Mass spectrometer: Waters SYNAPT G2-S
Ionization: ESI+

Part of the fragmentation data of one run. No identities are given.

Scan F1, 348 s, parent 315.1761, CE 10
66.981 51
69.890 52
84.957 97
100.041 48
104.020 48
159.077 52
168.983 52
172.197 48
299.117 100
315.177 66

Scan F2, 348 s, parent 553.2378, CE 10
54.029 3
65.976 4
106.090 3
134.176 3
155.948 4
226.816 4
231.141 4
275.906 3
277.986 3
311.242 3
332.083 5
347.129 4
460.411 3
467.312 13
487.048 3
527.405 5
540.219 3
553.240 100

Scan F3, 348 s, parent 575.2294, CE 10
98.062 33
157.901 27
161.134 47
183.211 29
205.063 27
238.003 26
255.210 100
380.202 62
560.361 46
560.387 42
561.427 40
563.276 49

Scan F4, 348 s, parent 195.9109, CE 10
50.955 59
58.986 52
60.987 63
73.943 100
149.839 70

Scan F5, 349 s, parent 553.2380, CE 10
84.956 7
89.009 7
175.147 7
178.082 7
264.188 8
298.030 9
346.725 8
356.159 8
365.869 8
421.228 10
439.668 7
500.333 7
503.610 14
516.577 7
518.750 7
553.240 100

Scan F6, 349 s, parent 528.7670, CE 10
61.934 4
74.979 4
119.082 7
173.890 4
177.945 5
225.895 4
308.845 5
321.053 4
323.710 4
331.144 14
483.151 8
497.260 7
516.307 4
525.226 9
528.764 100

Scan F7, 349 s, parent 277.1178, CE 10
82.065 5
117.957 7
119.854 52
131.071 7
141.114 100
141.145 4
141.162 7
154.895 3
169.934 3
173.049 6
178.899 5
201.045 27
218.906 4
219.858 4
227.075 4
240.223 4

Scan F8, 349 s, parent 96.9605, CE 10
54.201 100
59.261 79
69.937 79
72.733 79
80.975 74
92.540 79

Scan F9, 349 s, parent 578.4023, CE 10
59.979 2
69.057 2
107.085 4
114.895 2
157.101 3
177.160 2
213.100 100
213.120 5
213.159 4
228.184 3
250.143 2
255.208 4
275.342 2
297.937 2
398.346 7
411.068 2
537.131 3
545.889 4
560.385 2
562.404 5
578.401 47

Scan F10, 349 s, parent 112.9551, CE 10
61.886 100
69.480 85
76.752 70
92.818 75
95.503 80
101.326 75
105.771 75
109.308 70
110.449 75

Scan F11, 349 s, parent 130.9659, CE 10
76.043 100
91.050 88
116.903 94
126.904 88

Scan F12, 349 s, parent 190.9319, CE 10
50.414 3
51.419 3
65.788 100
65.822 4
81.524 3
133.520 3
150.386 3
155.232 3
175.111 5

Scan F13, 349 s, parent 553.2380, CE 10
122.147 7
191.197 7
202.122 9
209.265 7
239.952 7
242.075 9
258.051 7
285.911 17
290.096 12
325.143 11
336.188 14
347.259 10
371.865 19
420.003 11
423.993 15
472.913 7
473.801 20
480.041 13
553.238 100

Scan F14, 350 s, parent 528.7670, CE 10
57.007 21
102.956 20
118.903 23
170.989 20
195.080 31
220.160 21
259.911 20
269.765 21
341.189 20
367.375 21
373.410 21
380.970 24
396.718 30
415.480 20
416.351 45
426.121 21
446.822 21
471.157 62
519.763 28
520.785 28
528.763 100

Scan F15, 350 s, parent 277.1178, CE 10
124.911 26
147.115 35
149.908 61
171.034 26
202.050 32
219.856 29
238.935 53
273.115 100

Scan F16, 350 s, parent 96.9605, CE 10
93.002 89
93.014 100

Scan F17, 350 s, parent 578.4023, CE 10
61.974 3
103.983 3
131.030 4
137.888 4
255.211 9
256.211 6
316.138 4
420.221 6
426.170 3
496.328 14
505.110 3
535.399 3
560.398 11
564.049 9
566.538 4
576.458 4
578.397 100

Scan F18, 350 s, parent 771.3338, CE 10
72.880 1
90.093 1
97.951 1
127.916 1
170.221 1
217.243 100
414.216 1
437.160 2
474.334 2
536.280 3
593.394 1
668.336 1
688.723 3
689.994 1
691.093 3
696.153 1
719.896 1
727.332 2
727.349 8
728.345 4
729.362 1
754.676 3
771.329 25

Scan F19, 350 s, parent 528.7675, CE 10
77.916 10
82.895 10
96.089 15
136.043 10
181.894 10
184.913 12
187.120 10
236.927 10
241.930 100
267.782 11
289.068 10
293.037 10
306.028 10
344.211 10
379.693 10
399.126 19
402.719 10
438.732 30
528.774 45

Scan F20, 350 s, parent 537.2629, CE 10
101.087 11
159.028 14
159.969 11
179.801 11
188.130 10
206.997 24
215.209 11
250.108 21
318.886 12
369.838 24
377.098 23
415.311 11
416.042 14
456.741 11
460.848 17
507.244 28
507.256 15
507.293 28
509.255 20
509.264 12
524.459 11
537.265 100

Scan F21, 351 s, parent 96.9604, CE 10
58.956 100
81.690 85
84.244 85

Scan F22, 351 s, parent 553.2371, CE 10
73.932 26
75.914 26
80.061 26
113.052 23
117.862 25
130.106 23
131.014 25
221.012 23
277.145 30
282.898 100
283.233 28
291.267 25
315.855 23
321.249 46
328.948 25
346.135 64
369.026 26
467.191 25
487.523 23
525.319 34
553.234 36

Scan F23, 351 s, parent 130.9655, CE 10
52.054 78
75.003 83
78.103 83
110.052 100

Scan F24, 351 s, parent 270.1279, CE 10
101.101 54
158.991 89
176.186 54
197.894 100
261.123 93

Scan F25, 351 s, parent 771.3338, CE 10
68.967 9
70.979 8
75.928 8
203.167 10
253.939 10
299.042 8
309.341 10
321.699 9
323.707 9
362.262 8
436.302 9
456.383 9
505.277 9
509.669 8
518.580 9
537.551 8
548.380 8
553.954 8
578.402 9
621.811 18
706.519 9
727.344 29
728.351 26
748.349 8
771.339 100

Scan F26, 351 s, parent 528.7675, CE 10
51.959 7
90.869 8
191.796 8
248.875 7
262.169 8
327.117 8
349.274 23
362.058 10
414.882 15
431.862 11
439.106 7
446.002 30
456.410 7
457.856 10
486.723 10
502.809 10
528.769 100

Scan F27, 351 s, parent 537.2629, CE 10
61.931 37
112.923 50
164.020 50
182.912 37
250.133 39
273.144 45
299.359 42
334.125 87
377.231 58
402.035 39
404.652 39
407.373 76
415.828 42
416.345 58
421.989 37
438.170 63
462.530 42
479.835 37
498.041 100
507.249 64
507.259 57

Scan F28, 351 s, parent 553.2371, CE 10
212.116 31
255.012 31
332.350 33
374.057 47
378.885 31
408.234 33
411.263 33
450.168 100
523.221 62
526.678 42

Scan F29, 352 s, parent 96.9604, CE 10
54.297 47
61.186 63
68.882 50
71.672 100
71.759 50
73.320 47
75.743 53
80.794 50

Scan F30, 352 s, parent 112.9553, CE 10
51.979 88
52.002 92
59.111 100
73.456 88

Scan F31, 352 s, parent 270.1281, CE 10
78.890 48
81.897 48
81.911 48
92.974 58
132.904 45
158.927 71
167.984 100
170.851 48
237.853 48

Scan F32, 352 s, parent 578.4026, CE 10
93.878 6
187.147 10
201.031 12
201.253 6
219.831 6
255.208 15
256.212 9
295.222 6
312.256 7
317.660 6
337.385 8
364.293 6
379.903 10
409.888 6
430.702 6
447.825 7
490.713 11
501.607 6
530.395 9
538.390 6
553.719 36
564.966 9
567.468 16
573.386 6
576.592 28
578.404 100

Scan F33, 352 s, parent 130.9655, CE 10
58.674 39
70.529 49
72.890 44
74.583 44
74.594 42
77.443 39
80.830 39
87.337 39
93.277 47
102.600 39
112.156 100
129.065 56

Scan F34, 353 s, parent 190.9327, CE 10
67.026 66
80.950 52
92.093 52
107.050 100
175.056 59
175.789 52
178.191 56

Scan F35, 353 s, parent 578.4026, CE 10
71.027 7
155.055 5
219.218 6
254.212 11
255.207 20
280.865 6
284.170 6
312.030 6
331.098 13
337.104 8
342.899 5
354.720 11
435.672 10
464.984 6
468.188 5
493.211 8
519.908 6
532.037 8
563.054 5
578.400 100

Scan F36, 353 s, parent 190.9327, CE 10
71.958 45
107.908 52
116.075 52
126.912 48
130.966 100
142.938 77
187.229 45

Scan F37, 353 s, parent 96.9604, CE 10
51.082 64
54.640 64
69.629 100

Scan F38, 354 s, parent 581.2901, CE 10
80.940 15
123.993 14
193.139 17
248.139 19
257.781 23
259.816 17
286.149 15
302.150 37
319.327 100
375.977 15
384.784 77
453.758 14
464.789 15
500.887 15
520.107 14
524.857 15
555.415 33
579.087 14
581.285 50

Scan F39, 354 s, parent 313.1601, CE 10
64.055 13
123.120 45
127.926 14
136.992 15
208.016 17
253.190 42
299.964 13
313.158 100

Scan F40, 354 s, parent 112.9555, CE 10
64.770 88
68.820 100
75.216 94
88.676 94
109.837 88
